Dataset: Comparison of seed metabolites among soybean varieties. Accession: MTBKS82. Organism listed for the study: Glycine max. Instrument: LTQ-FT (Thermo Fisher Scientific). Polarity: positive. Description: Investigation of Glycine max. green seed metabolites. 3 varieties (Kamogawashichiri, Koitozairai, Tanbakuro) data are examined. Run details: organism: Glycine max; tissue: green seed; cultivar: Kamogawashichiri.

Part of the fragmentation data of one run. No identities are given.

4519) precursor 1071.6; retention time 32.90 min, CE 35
|| M/Z || Relative intensity ||
|| 423.4 || 532 ||
|| 424.4 || 223 ||
|| 567.1 || 474 ||
|| 568.2 || 172 ||
|| 581.4 || 463 ||
|| 582.4 || 188 ||
|| 585.1 || 148 ||
|| 725.2 || 572 ||
|| 726.2 || 251 ||
|| 731.1 || 122 ||
|| 743.1 || 319 ||
|| 744.1 || 132 ||
|| 923.1 || 1000 ||
|| 924.2 || 455 ||

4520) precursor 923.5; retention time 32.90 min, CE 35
|| M/Z || Relative intensity ||
|| 365.5 || 42 ||
|| 405.3 || 231 ||
|| 423.4 || 1000 ||
|| 441.4 || 71 ||
|| 451.4 || 20 ||
|| 549.2 || 67 ||
|| 567.0 || 404 ||
|| 581.4 || 697 ||
|| 585.1 || 36 ||
|| 599.3 || 183 ||
|| 725.1 || 613 ||
|| 742.8 || 83 ||
|| 743.4 || 57 ||

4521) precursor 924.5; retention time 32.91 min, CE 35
|| M/Z || Relative intensity ||
|| 405.3 || 185 ||
|| 423.4 || 1000 ||
|| 424.3 || 263 ||
|| 567.0 || 521 ||
|| 568.1 || 148 ||
|| 581.3 || 702 ||
|| 582.4 || 234 ||
|| 584.9 || 67 ||
|| 599.4 || 199 ||
|| 600.4 || 61 ||
|| 725.1 || 643 ||
|| 726.2 || 165 ||
|| 742.5 || 54 ||
|| 743.1 || 101 ||

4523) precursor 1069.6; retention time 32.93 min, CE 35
|| M/Z || Relative intensity ||
|| 365.3 || 57 ||
|| 405.4 || 210 ||
|| 423.4 || 814 ||
|| 441.4 || 128 ||
|| 549.0 || 63 ||
|| 567.0 || 462 ||
|| 581.3 || 697 ||
|| 585.1 || 77 ||
|| 599.4 || 134 ||
|| 725.2 || 777 ||
|| 731.3 || 63 ||
|| 743.1 || 276 ||
|| 761.1 || 78 ||
|| 923.1 || 1000 ||

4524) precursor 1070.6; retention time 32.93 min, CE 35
|| M/Z || Relative intensity ||
|| 405.4 || 176 ||
|| 423.3 || 564 ||
|| 424.4 || 93 ||
|| 567.0 || 474 ||
|| 581.4 || 505 ||
|| 582.3 || 140 ||
|| 584.9 || 160 ||
|| 599.2 || 130 ||
|| 725.1 || 712 ||
|| 726.2 || 150 ||
|| 731.1 || 98 ||
|| 743.0 || 310 ||
|| 923.2 || 1000 ||
|| 924.3 || 159 ||

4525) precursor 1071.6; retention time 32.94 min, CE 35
|| M/Z || Relative intensity ||
|| 405.5 || 161 ||
|| 423.3 || 621 ||
|| 424.4 || 244 ||
|| 567.1 || 443 ||
|| 568.1 || 160 ||
|| 581.4 || 448 ||
|| 582.4 || 264 ||
|| 725.1 || 662 ||
|| 726.2 || 330 ||
|| 742.7 || 165 ||
|| 743.3 || 214 ||
|| 744.1 || 125 ||
|| 923.2 || 1000 ||
|| 924.2 || 492 ||

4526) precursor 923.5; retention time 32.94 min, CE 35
|| M/Z || Relative intensity ||
|| 365.4 || 63 ||
|| 405.4 || 246 ||
|| 423.4 || 1000 ||
|| 424.4 || 77 ||
|| 441.3 || 67 ||
|| 549.3 || 82 ||
|| 566.5 || 62 ||
|| 567.1 || 346 ||
|| 581.4 || 732 ||
|| 582.3 || 53 ||
|| 585.2 || 52 ||
|| 599.4 || 194 ||
|| 725.2 || 690 ||
|| 743.0 || 108 ||

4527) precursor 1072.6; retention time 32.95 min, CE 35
|| M/Z || Relative intensity ||
|| 423.4 || 344 ||
|| 424.3 || 354 ||
|| 567.2 || 214 ||
|| 568.1 || 317 ||
|| 581.3 || 195 ||
|| 582.4 || 323 ||
|| 586.1 || 139 ||
|| 725.2 || 221 ||
|| 726.2 || 570 ||
|| 727.2 || 196 ||
|| 743.8 || 369 ||
|| 923.2 || 217 ||
|| 924.2 || 1000 ||
|| 925.2 || 333 ||

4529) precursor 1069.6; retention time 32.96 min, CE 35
|| M/Z || Relative intensity ||
|| 365.4 || 80 ||
|| 405.5 || 240 ||
|| 423.4 || 1000 ||
|| 441.4 || 106 ||
|| 567.0 || 385 ||
|| 581.3 || 827 ||
|| 585.1 || 154 ||
|| 599.3 || 176 ||
|| 725.2 || 780 ||
|| 731.0 || 107 ||
|| 743.0 || 353 ||
|| 760.9 || 114 ||
|| 922.6 || 138 ||
|| 923.2 || 972 ||

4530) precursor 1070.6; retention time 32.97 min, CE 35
|| M/Z || Relative intensity ||
|| 405.4 || 203 ||
|| 423.4 || 735 ||
|| 424.5 || 129 ||
|| 567.1 || 483 ||
|| 581.3 || 675 ||
|| 582.5 || 97 ||
|| 585.0 || 159 ||
|| 599.2 || 131 ||
|| 725.1 || 791 ||
|| 726.3 || 102 ||
|| 731.0 || 153 ||
|| 743.0 || 319 ||
|| 923.1 || 1000 ||
|| 924.2 || 175 ||

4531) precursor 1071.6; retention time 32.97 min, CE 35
|| M/Z || Relative intensity ||
|| 423.3 || 582 ||
|| 424.4 || 180 ||
|| 567.2 || 389 ||
|| 568.1 || 190 ||
|| 581.4 || 442 ||
|| 582.4 || 217 ||
|| 585.0 || 190 ||
|| 725.2 || 707 ||
|| 726.2 || 320 ||
|| 731.2 || 152 ||
|| 743.0 || 327 ||
|| 744.1 || 163 ||
|| 923.1 || 1000 ||
|| 924.1 || 538 ||

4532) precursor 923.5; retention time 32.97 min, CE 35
|| M/Z || Relative intensity ||
|| 365.2 || 54 ||
|| 405.4 || 294 ||
|| 423.3 || 1000 ||
|| 424.4 || 67 ||
|| 549.2 || 90 ||
|| 567.0 || 413 ||
|| 581.3 || 635 ||
|| 582.4 || 60 ||
|| 584.9 || 69 ||
|| 599.4 || 184 ||
|| 725.2 || 555 ||
|| 742.8 || 70 ||
|| 743.4 || 72 ||
|| 887.7 || 41 ||

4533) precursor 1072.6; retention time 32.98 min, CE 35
|| M/Z || Relative intensity ||
|| 423.4 || 253 ||
|| 424.4 || 369 ||
|| 567.1 || 201 ||
|| 568.1 || 291 ||
|| 581.3 || 175 ||
|| 582.3 || 314 ||
|| 725.2 || 253 ||
|| 726.2 || 544 ||
|| 732.1 || 125 ||
|| 743.0 || 129 ||
|| 744.0 || 383 ||
|| 923.2 || 201 ||
|| 924.2 || 1000 ||
|| 925.2 || 381 ||

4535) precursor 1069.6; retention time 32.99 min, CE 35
|| M/Z || Relative intensity ||
|| 365.4 || 68 ||
|| 405.4 || 208 ||
|| 423.4 || 829 ||
|| 441.4 || 89 ||
|| 567.0 || 530 ||
|| 581.4 || 687 ||
|| 584.9 || 129 ||
|| 599.3 || 139 ||
|| 725.1 || 787 ||
|| 731.1 || 116 ||
|| 742.3 || 42 ||
|| 743.0 || 265 ||
|| 760.7 || 45 ||
|| 923.2 || 1000 ||

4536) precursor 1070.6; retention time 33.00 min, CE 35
|| M/Z || Relative intensity ||
|| 405.4 || 213 ||
|| 423.4 || 847 ||
|| 424.4 || 149 ||
|| 567.0 || 519 ||
|| 581.3 || 749 ||
|| 582.3 || 150 ||
|| 585.1 || 219 ||
|| 599.3 || 141 ||
|| 725.1 || 880 ||
|| 726.3 || 172 ||
|| 731.1 || 171 ||
|| 743.1 || 324 ||
|| 923.1 || 1000 ||
|| 924.1 || 354 ||

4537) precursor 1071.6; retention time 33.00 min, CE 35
|| M/Z || Relative intensity ||
|| 405.4 || 126 ||
|| 423.3 || 538 ||
|| 424.5 || 193 ||
|| 567.0 || 380 ||
|| 568.1 || 196 ||
|| 581.3 || 450 ||
|| 582.4 || 220 ||
|| 585.0 || 150 ||
|| 725.2 || 623 ||
|| 726.2 || 297 ||
|| 731.1 || 129 ||
|| 743.1 || 363 ||
|| 923.1 || 1000 ||
|| 924.2 || 485 ||

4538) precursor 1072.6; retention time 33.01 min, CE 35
|| M/Z || Relative intensity ||
|| 423.4 || 304 ||
|| 424.4 || 344 ||
|| 567.0 || 224 ||
|| 568.0 || 361 ||
|| 581.3 || 187 ||
|| 582.4 || 351 ||
|| 585.9 || 141 ||
|| 725.3 || 252 ||
|| 726.2 || 544 ||
|| 727.2 || 148 ||
|| 744.0 || 333 ||
|| 923.2 || 160 ||
|| 924.2 || 1000 ||
|| 925.3 || 343 ||

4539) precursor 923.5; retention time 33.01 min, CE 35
|| M/Z || Relative intensity ||
|| 365.5 || 45 ||
|| 405.5 || 202 ||
|| 406.8 || 41 ||
|| 423.4 || 1000 ||
|| 424.4 || 51 ||
|| 441.4 || 65 ||
|| 567.0 || 335 ||
|| 581.4 || 699 ||
|| 582.5 || 117 ||
|| 599.3 || 203 ||
|| 725.1 || 628 ||
|| 726.2 || 53 ||
|| 742.9 || 119 ||
|| 743.6 || 38 ||

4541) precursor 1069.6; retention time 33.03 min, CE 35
|| M/Z || Relative intensity ||
|| 405.5 || 248 ||
|| 423.3 || 846 ||
|| 441.3 || 88 ||
|| 548.9 || 62 ||
|| 567.1 || 498 ||
|| 581.4 || 672 ||
|| 585.3 || 121 ||
|| 599.5 || 156 ||
|| 725.2 || 828 ||
|| 731.1 || 99 ||
|| 743.1 || 327 ||
|| 761.1 || 68 ||
|| 922.6 || 120 ||
|| 923.2 || 1000 ||

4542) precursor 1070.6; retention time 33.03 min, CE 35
|| M/Z || Relative intensity ||
|| 405.4 || 123 ||
|| 423.4 || 635 ||
|| 424.4 || 85 ||
|| 567.1 || 362 ||
|| 581.4 || 559 ||
|| 582.4 || 105 ||
|| 585.0 || 133 ||
|| 599.3 || 105 ||
|| 725.1 || 754 ||
|| 726.2 || 119 ||
|| 731.0 || 146 ||
|| 743.0 || 346 ||
|| 923.2 || 1000 ||
|| 924.2 || 177 ||

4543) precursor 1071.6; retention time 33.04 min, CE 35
|| M/Z || Relative intensity ||
|| 405.5 || 127 ||
|| 423.3 || 560 ||
|| 424.4 || 226 ||
|| 567.0 || 448 ||
|| 581.3 || 384 ||
|| 582.3 || 209 ||
|| 585.0 || 185 ||
|| 725.2 || 613 ||
|| 726.2 || 269 ||
|| 731.2 || 161 ||
|| 743.0 || 294 ||
|| 744.0 || 185 ||
|| 923.1 || 1000 ||
|| 924.1 || 566 ||

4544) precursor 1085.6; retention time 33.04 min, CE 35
|| M/Z || Relative intensity ||
|| 405.4 || 235 ||
|| 423.4 || 983 ||
|| 441.4 || 219 ||
|| 549.3 || 70 ||
|| 566.5 || 66 ||
|| 567.2 || 649 ||
|| 581.3 || 1000 ||
|| 584.9 || 113 ||
|| 599.4 || 507 ||
|| 617.1 || 80 ||
|| 725.2 || 756 ||
|| 742.7 || 154 ||
|| 743.4 || 123 ||
|| 923.2 || 289 ||

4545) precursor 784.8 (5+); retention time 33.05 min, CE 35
|| M/Z || Relative intensity ||
|| 765.1 || 154 ||
|| 905.2 || 33 ||
|| 918.9 || 33 ||
|| 919.7 || 27 ||
|| 937.5 || 24 ||
|| 938.5 || 37 ||
|| 944.0 || 222 ||
|| 945.0 || 76 ||
|| 949.0 || 63 ||
|| 951.5 || 61 ||
|| 952.4 || 57 ||
|| 953.1 || 42 ||
|| 955.9 || 1000 ||
|| 956.7 || 436 ||

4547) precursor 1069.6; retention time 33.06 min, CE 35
|| M/Z || Relative intensity ||
|| 365.4 || 66 ||
|| 405.4 || 176 ||
|| 423.3 || 854 ||
|| 441.4 || 64 ||
|| 548.9 || 119 ||
|| 567.1 || 437 ||
|| 581.4 || 844 ||
|| 585.0 || 187 ||
|| 599.4 || 161 ||
|| 725.2 || 785 ||
|| 731.0 || 129 ||
|| 743.1 || 305 ||
|| 760.5 || 82 ||
|| 923.1 || 1000 ||

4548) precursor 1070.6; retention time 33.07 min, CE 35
|| M/Z || Relative intensity ||
|| 405.5 || 147 ||
|| 423.4 || 680 ||
|| 424.4 || 99 ||
|| 567.0 || 462 ||
|| 581.4 || 588 ||
|| 582.4 || 119 ||
|| 584.9 || 175 ||
|| 599.4 || 115 ||
|| 725.1 || 711 ||
|| 726.2 || 120 ||
|| 743.0 || 220 ||
|| 760.8 || 91 ||
|| 923.2 || 1000 ||
|| 924.3 || 132 ||

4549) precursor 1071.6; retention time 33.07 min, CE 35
|| M/Z || Relative intensity ||
|| 423.4 || 485 ||
|| 424.4 || 257 ||
|| 567.0 || 527 ||
|| 568.0 || 209 ||
|| 581.4 || 549 ||
|| 582.4 || 189 ||
|| 585.1 || 203 ||
|| 725.2 || 662 ||
|| 726.1 || 396 ||
|| 731.1 || 176 ||
|| 743.1 || 279 ||
|| 744.1 || 163 ||
|| 923.1 || 1000 ||
|| 924.1 || 584 ||

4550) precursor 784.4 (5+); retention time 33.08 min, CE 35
|| M/Z || Relative intensity ||
|| 764.9 || 98 ||
|| 918.9 || 20 ||
|| 919.7 || 25 ||
|| 938.2 || 22 ||
|| 944.0 || 206 ||
|| 944.7 || 67 ||
|| 948.6 || 31 ||
|| 949.6 || 31 ||
|| 951.4 || 45 ||
|| 952.3 || 60 ||
|| 953.1 || 28 ||
|| 955.5 || 216 ||
|| 956.3 || 1000 ||

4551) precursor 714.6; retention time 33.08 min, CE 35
|| M/Z || Relative intensity ||
|| 516.5 || 31 ||
|| 534.4 || 171 ||
|| 552.2 || 23 ||
|| 573.5 || 47 ||
|| 696.4 || 1000 ||

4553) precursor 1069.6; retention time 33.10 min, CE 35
|| M/Z || Relative intensity ||
|| 405.5 || 217 ||
|| 423.5 || 818 ||
|| 441.3 || 76 ||
|| 549.3 || 60 ||
|| 566.9 || 562 ||
|| 581.4 || 811 ||
|| 584.7 || 78 ||
|| 585.3 || 73 ||
|| 599.3 || 151 ||
|| 725.1 || 869 ||
|| 731.1 || 89 ||
|| 742.9 || 348 ||
|| 760.9 || 80 ||
|| 923.1 || 1000 ||

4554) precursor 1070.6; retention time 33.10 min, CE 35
|| M/Z || Relative intensity ||
|| 405.3 || 156 ||
|| 423.4 || 636 ||
|| 424.4 || 135 ||
|| 566.9 || 373 ||
|| 581.3 || 592 ||
|| 582.4 || 138 ||
|| 584.9 || 130 ||
|| 725.1 || 588 ||
|| 726.1 || 125 ||
|| 731.1 || 115 ||
|| 743.0 || 332 ||
|| 761.2 || 82 ||
|| 923.1 || 1000 ||
|| 924.3 || 180 ||

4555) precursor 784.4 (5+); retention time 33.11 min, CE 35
|| M/Z || Relative intensity ||
|| 764.7 || 56 ||
|| 765.5 || 29 ||
|| 919.3 || 46 ||
|| 938.3 || 33 ||
|| 943.8 || 103 ||
|| 944.5 || 78 ||
|| 948.8 || 38 ||
|| 951.3 || 44 ||
|| 952.2 || 40 ||
|| 953.0 || 30 ||
|| 955.3 || 29 ||
|| 956.1 || 1000 ||

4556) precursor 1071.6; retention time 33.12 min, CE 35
|| M/Z || Relative intensity ||
|| 405.4 || 107 ||
|| 423.4 || 429 ||
|| 424.4 || 147 ||
|| 567.1 || 365 ||
|| 581.4 || 440 ||
|| 582.4 || 170 ||
|| 585.1 || 141 ||
|| 725.2 || 599 ||
|| 726.2 || 299 ||
|| 731.1 || 114 ||
|| 743.2 || 330 ||
|| 744.1 || 137 ||
|| 923.1 || 1000 ||
|| 924.2 || 431 ||

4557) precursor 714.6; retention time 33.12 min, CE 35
|| M/Z || Relative intensity ||
|| 516.6 || 21 ||
|| 534.4 || 179 ||
|| 573.4 || 49 ||
|| 696.4 || 1000 ||
|| 697.5 || 29 ||

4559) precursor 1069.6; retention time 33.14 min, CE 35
|| M/Z || Relative intensity ||
|| 365.4 || 64 ||
|| 405.4 || 257 ||
|| 423.4 || 1000 ||
|| 441.3 || 103 ||
|| 567.0 || 641 ||
|| 581.4 || 882 ||
|| 584.7 || 95 ||
|| 585.3 || 121 ||
|| 599.4 || 131 ||
|| 725.1 || 970 ||
|| 731.2 || 119 ||
|| 742.9 || 360 ||
|| 922.6 || 114 ||
|| 923.2 || 979 ||

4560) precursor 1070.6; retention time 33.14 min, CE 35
|| M/Z || Relative intensity ||
|| 405.4 || 133 ||
|| 423.4 || 583 ||
|| 424.5 || 95 ||
|| 567.1 || 384 ||
|| 581.4 || 467 ||
|| 582.4 || 134 ||
|| 584.8 || 121 ||
|| 599.5 || 82 ||
|| 725.1 || 712 ||
|| 726.2 || 149 ||
|| 731.1 || 131 ||
|| 743.0 || 312 ||
|| 923.2 || 1000 ||
|| 924.2 || 199 ||

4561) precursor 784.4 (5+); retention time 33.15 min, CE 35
|| M/Z || Relative intensity ||
|| 765.3 || 134 ||
|| 919.2 || 57 ||
|| 937.9 || 56 ||
|| 938.8 || 35 ||
|| 943.8 || 216 ||
|| 944.6 || 197 ||
|| 948.8 || 51 ||
|| 949.4 || 35 ||
|| 951.4 || 69 ||
|| 952.5 || 95 ||
|| 953.4 || 42 ||
|| 955.9 || 1000 ||
|| 956.6 || 585 ||
|| 957.4 || 52 ||

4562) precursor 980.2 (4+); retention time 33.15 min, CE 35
|| M/Z || Relative intensity ||
|| 927.1 || 227 ||
|| 934.3 || 1000 ||
|| 951.8 || 240 ||
|| 955.5 || 223 ||
|| 956.1 || 293 ||
|| 1154.3 || 371 ||
|| 1201.3 || 228 ||
|| 1206.6 || 307 ||
|| 1207.5 || 222 ||
|| 1215.9 || 693 ||
|| 1216.7 || 964 ||
|| 1268.3 || 344 ||
|| 1273.7 || 320 ||
|| 1274.5 || 711 ||

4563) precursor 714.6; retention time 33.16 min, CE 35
|| M/Z || Relative intensity ||
|| 516.6 || 20 ||
|| 534.5 || 162 ||
|| 573.5 || 41 ||
|| 696.4 || 1000 ||
|| 697.5 || 24 ||

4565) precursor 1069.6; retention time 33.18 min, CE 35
|| M/Z || Relative intensity ||
|| 365.4 || 76 ||
|| 405.4 || 171 ||
|| 423.4 || 776 ||
|| 441.3 || 90 ||
|| 567.1 || 471 ||
|| 581.4 || 822 ||
|| 585.1 || 101 ||
|| 599.4 || 133 ||
|| 725.1 || 806 ||
|| 730.9 || 87 ||
|| 743.0 || 359 ||
|| 760.8 || 57 ||
|| 907.1 || 56 ||
|| 923.2 || 1000 ||

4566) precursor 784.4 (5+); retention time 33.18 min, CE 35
|| M/Z || Relative intensity ||
|| 765.0 || 70 ||
|| 909.5 || 24 ||
|| 912.3 || 21 ||
|| 919.2 || 45 ||
|| 938.2 || 30 ||
|| 943.6 || 63 ||
|| 944.3 || 157 ||
|| 948.8 || 32 ||
|| 951.5 || 41 ||
|| 952.6 || 76 ||
|| 956.2 || 1000 ||

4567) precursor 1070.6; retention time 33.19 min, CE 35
|| M/Z || Relative intensity ||
|| 405.4 || 159 ||
|| 423.4 || 581 ||
|| 424.4 || 101 ||
|| 441.4 || 103 ||
|| 567.0 || 411 ||
|| 581.3 || 544 ||
|| 582.4 || 99 ||
|| 585.0 || 176 ||
|| 599.3 || 103 ||
|| 725.2 || 766 ||
|| 726.2 || 155 ||
|| 742.9 || 323 ||
|| 923.1 || 1000 ||
|| 924.1 || 200 ||

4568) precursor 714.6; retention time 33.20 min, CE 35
|| M/Z || Relative intensity ||
|| 516.6 || 28 ||
|| 534.4 || 167 ||
|| 573.5 || 40 ||
|| 696.4 || 1000 ||

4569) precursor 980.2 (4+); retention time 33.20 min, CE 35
|| M/Z || Relative intensity ||
|| 909.6 || 237 ||
|| 929.7 || 286 ||
|| 933.9 || 644 ||
|| 934.7 || 524 ||
|| 955.7 || 420 ||
|| 957.4 || 267 ||
|| 1154.2 || 272 ||
|| 1201.7 || 271 ||
|| 1207.6 || 271 ||
|| 1216.0 || 1000 ||
|| 1216.7 || 736 ||
|| 1217.4 || 323 ||
|| 1273.9 || 498 ||
|| 1274.7 || 408 ||

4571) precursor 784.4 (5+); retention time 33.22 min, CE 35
|| M/Z || Relative intensity ||
|| 765.0 || 75 ||
|| 919.1 || 36 ||
|| 938.1 || 46 ||
|| 943.8 || 92 ||
|| 944.6 || 69 ||
|| 949.3 || 31 ||
|| 951.5 || 21 ||
|| 952.4 || 60 ||
|| 953.1 || 21 ||
|| 956.2 || 1000 ||

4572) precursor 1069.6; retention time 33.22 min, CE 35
|| M/Z || Relative intensity ||
|| 405.4 || 267 ||
|| 423.5 || 1000 ||
|| 441.4 || 67 ||
|| 567.0 || 604 ||
|| 581.4 || 791 ||
|| 585.0 || 205 ||
|| 599.5 || 127 ||
|| 713.0 || 46 ||
|| 725.2 || 945 ||
|| 730.9 || 118 ||
|| 743.0 || 388 ||
|| 761.0 || 51 ||
|| 922.6 || 179 ||
|| 923.3 || 979 ||

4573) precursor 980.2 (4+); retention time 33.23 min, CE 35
|| M/Z || Relative intensity ||
|| 927.5 || 231 ||
|| 929.7 || 204 ||
|| 934.2 || 470 ||
|| 937.0 || 206 ||
|| 1183.4 || 189 ||
|| 1201.9 || 296 ||
|| 1206.5 || 278 ||
|| 1207.7 || 503 ||
|| 1210.7 || 201 ||
|| 1212.3 || 215 ||
|| 1216.1 || 1000 ||
|| 1216.8 || 410 ||
|| 1268.3 || 200 ||
|| 1274.0 || 486 ||

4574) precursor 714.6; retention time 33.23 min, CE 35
|| M/Z || Relative intensity ||
|| 516.7 || 23 ||
|| 534.4 || 165 ||
|| 552.3 || 32 ||
|| 573.5 || 46 ||
|| 696.4 || 1000 ||

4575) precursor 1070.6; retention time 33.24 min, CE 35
|| M/Z || Relative intensity ||
|| 405.5 || 138 ||
|| 423.4 || 639 ||
|| 424.5 || 172 ||
|| 567.1 || 378 ||
|| 581.3 || 526 ||
|| 582.4 || 129 ||
|| 585.0 || 133 ||
|| 599.3 || 125 ||
|| 725.1 || 774 ||
|| 726.3 || 140 ||
|| 731.0 || 84 ||
|| 743.0 || 346 ||
|| 923.1 || 1000 ||
|| 924.2 || 197 ||

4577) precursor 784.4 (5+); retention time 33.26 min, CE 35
|| M/Z || Relative intensity ||
|| 759.6 || 23 ||
|| 765.2 || 116 ||
|| 919.2 || 43 ||
|| 931.2 || 21 ||
|| 932.3 || 20 ||
|| 943.9 || 167 ||
|| 944.7 || 66 ||
|| 948.9 || 37 ||
|| 951.3 || 24 ||
|| 952.3 || 44 ||
|| 955.5 || 35 ||
|| 956.1 || 1000 ||

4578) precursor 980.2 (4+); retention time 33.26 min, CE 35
|| M/Z || Relative intensity ||
|| 934.1 || 493 ||
|| 955.7 || 296 ||
|| 956.6 || 340 ||
|| 1154.1 || 443 ||
|| 1201.3 || 318 ||
|| 1206.4 || 529 ||
|| 1207.3 || 352 ||
|| 1215.7 || 364 ||
|| 1216.3 || 1000 ||
|| 1217.3 || 384 ||
|| 1264.4 || 236 ||
|| 1273.6 || 353 ||
|| 1274.3 || 632 ||
|| 1275.0 || 426 ||

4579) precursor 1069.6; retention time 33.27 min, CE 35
|| M/Z || Relative intensity ||
|| 405.4 || 268 ||
|| 423.5 || 923 ||
|| 441.3 || 142 ||
|| 566.4 || 82 ||
|| 567.2 || 545 ||
|| 581.4 || 852 ||
|| 585.1 || 186 ||
|| 599.3 || 175 ||
|| 725.2 || 999 ||
|| 731.1 || 146 ||
|| 743.0 || 392 ||
|| 922.5 || 114 ||
|| 923.2 || 1000 ||
|| 980.7 || 123 ||

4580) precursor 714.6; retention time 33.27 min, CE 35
|| M/Z || Relative intensity ||
|| 516.5 || 28 ||
|| 534.5 || 150 ||
|| 552.1 || 23 ||
|| 573.5 || 34 ||
|| 696.3 || 1000 ||

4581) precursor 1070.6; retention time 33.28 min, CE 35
|| M/Z || Relative intensity ||
|| 405.4 || 119 ||
|| 423.4 || 574 ||
|| 424.5 || 131 ||
|| 567.1 || 338 ||
|| 581.3 || 525 ||
|| 582.4 || 83 ||
|| 585.0 || 168 ||
|| 599.3 || 102 ||
|| 725.2 || 618 ||
|| 726.3 || 106 ||
|| 743.0 || 310 ||
|| 761.0 || 70 ||
|| 923.1 || 1000 ||
|| 924.2 || 211 ||

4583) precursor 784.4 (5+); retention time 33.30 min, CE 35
|| M/Z || Relative intensity ||
|| 764.6 || 46 ||
|| 765.3 || 58 ||
|| 919.2 || 34 ||
|| 938.0 || 22 ||
|| 938.6 || 22 ||
|| 944.0 || 228 ||
|| 944.8 || 39 ||
|| 948.6 || 50 ||
|| 949.4 || 29 ||
|| 951.7 || 63 ||
|| 952.5 || 37 ||
|| 953.2 || 22 ||
|| 955.4 || 139 ||
|| 956.2 || 1000 ||

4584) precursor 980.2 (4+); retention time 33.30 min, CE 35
|| M/Z || Relative intensity ||
|| 934.1 || 634 ||
|| 934.9 || 455 ||
|| 951.4 || 265 ||
|| 955.9 || 494 ||
|| 1153.8 || 220 ||
|| 1154.5 || 228 ||
|| 1206.5 || 282 ||
|| 1207.2 || 313 ||
|| 1215.8 || 1000 ||
|| 1216.7 || 743 ||
|| 1258.9 || 219 ||
|| 1268.7 || 305 ||
|| 1274.1 || 861 ||
|| 1275.1 || 427 ||

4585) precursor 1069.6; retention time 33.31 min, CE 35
|| M/Z || Relative intensity ||
|| 365.3 || 82 ||
|| 405.4 || 163 ||
|| 423.4 || 872 ||
|| 441.2 || 87 ||
|| 549.3 || 59 ||
|| 567.2 || 458 ||
|| 581.4 || 766 ||
|| 584.9 || 114 ||
|| 599.6 || 155 ||
|| 725.3 || 787 ||
|| 743.1 || 248 ||
|| 907.1 || 62 ||
|| 923.1 || 1000 ||
|| 995.1 || 64 ||

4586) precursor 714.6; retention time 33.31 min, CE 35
|| M/Z || Relative intensity ||
|| 516.5 || 25 ||
|| 534.4 || 168 ||
|| 552.1 || 28 ||
|| 573.5 || 49 ||
|| 696.4 || 1000 ||

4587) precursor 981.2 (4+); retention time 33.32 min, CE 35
|| M/Z || Relative intensity ||
|| 927.4 || 295 ||
|| 929.7 || 283 ||
|| 934.2 || 1000 ||
|| 951.7 || 278 ||
|| 956.1 || 671 ||
|| 957.1 || 256 ||
|| 1154.6 || 221 ||
|| 1207.1 || 248 ||
|| 1215.7 || 440 ||
|| 1216.5 || 855 ||
|| 1217.3 || 387 ||
|| 1268.6 || 269 ||
|| 1273.7 || 262 ||
|| 1274.6 || 846 ||

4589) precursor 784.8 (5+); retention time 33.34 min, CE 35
|| M/Z || Relative intensity ||
|| 764.7 || 72 ||
|| 765.5 || 59 ||
|| 905.4 || 37 ||
|| 912.2 || 38 ||
|| 919.2 || 60 ||
|| 938.4 || 41 ||
|| 944.0 || 248 ||
|| 944.7 || 113 ||
|| 948.8 || 53 ||
|| 951.6 || 43 ||
|| 952.4 || 57 ||
|| 953.0 || 45 ||
|| 955.7 || 765 ||
|| 956.4 || 1000 ||

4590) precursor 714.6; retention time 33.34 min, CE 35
|| M/Z || Relative intensity ||
|| 516.6 || 27 ||
|| 534.3 || 179 ||
|| 573.5 || 38 ||
|| 696.4 || 1000 ||
